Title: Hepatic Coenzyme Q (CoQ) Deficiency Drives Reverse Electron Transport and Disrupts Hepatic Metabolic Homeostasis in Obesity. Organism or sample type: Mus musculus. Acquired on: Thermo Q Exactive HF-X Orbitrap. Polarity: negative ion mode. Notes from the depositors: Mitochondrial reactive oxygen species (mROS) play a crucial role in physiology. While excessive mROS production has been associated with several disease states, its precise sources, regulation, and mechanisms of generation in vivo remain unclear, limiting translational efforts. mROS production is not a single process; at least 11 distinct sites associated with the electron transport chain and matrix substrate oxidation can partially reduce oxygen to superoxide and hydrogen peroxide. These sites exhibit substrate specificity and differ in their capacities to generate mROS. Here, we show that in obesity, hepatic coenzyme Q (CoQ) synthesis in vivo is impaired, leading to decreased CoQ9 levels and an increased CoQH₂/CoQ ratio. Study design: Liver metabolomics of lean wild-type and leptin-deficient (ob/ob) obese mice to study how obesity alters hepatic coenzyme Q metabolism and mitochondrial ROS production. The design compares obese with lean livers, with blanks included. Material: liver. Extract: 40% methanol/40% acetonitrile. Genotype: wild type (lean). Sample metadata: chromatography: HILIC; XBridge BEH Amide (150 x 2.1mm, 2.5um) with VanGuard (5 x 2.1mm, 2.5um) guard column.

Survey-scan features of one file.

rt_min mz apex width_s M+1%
6.94 328.000 1.3e4 13 -
6.96 138.860 1.5e5 42 -
6.96 165.020 1.1e5 16 -
6.96 214.798 4.2e4 11 -
6.96 140.986 3.0e4 97 -
6.96 202.982 2.0e4 22 -
6.96 222.036 2.0e4 16 -
6.96 292.016 1.5e4 6 -
6.98 204.913 2.9e4 32 -
6.98 294.887 2.3e4 20 -
6.98 244.906 1.8e4 34 -
6.98 248.847 1.5e4 98 -
7.01 117.019 1.2e5 18 -
7.01 260.914 8.0e4 20 -
7.01 294.904 3.7e4 31 -
7.01 202.034 2.3e4 17 -
7.01 131.046 2.1e4 12 -
7.01 214.985 1.6e4 30 -
7.01 299.933 1.6e4 29 -
7.01 268.851 1.4e4 32 -
7.03 237.916 1.4e5 32 -
7.03 99.972 1.2e5 21 -
7.03 194.906 1.2e5 22 -
7.03 298.933 1.0e5 22 -
7.03 241.907 1.0e5 20 9
7.03 242.904 8.8e4 21 -
7.03 298.879 8.5e4 19 -
7.03 260.953 6.9e4 35 -
7.03 300.874 5.7e4 19 -
7.03 182.938 5.4e4 34 -
7.03 322.877 5.3e4 19 16
7.03 296.883 5.1e4 19 -
7.03 374.860 4.1e4 20 -
7.03 297.937 3.5e4 22 -
7.03 160.934 3.4e4 24 -
7.03 180.935 2.7e4 35 -
7.03 295.941 2.2e4 20 -
7.03 140.987 2.2e4 6 -
7.03 340.926 1.8e4 20 -
7.03 224.948 1.7e4 32 -
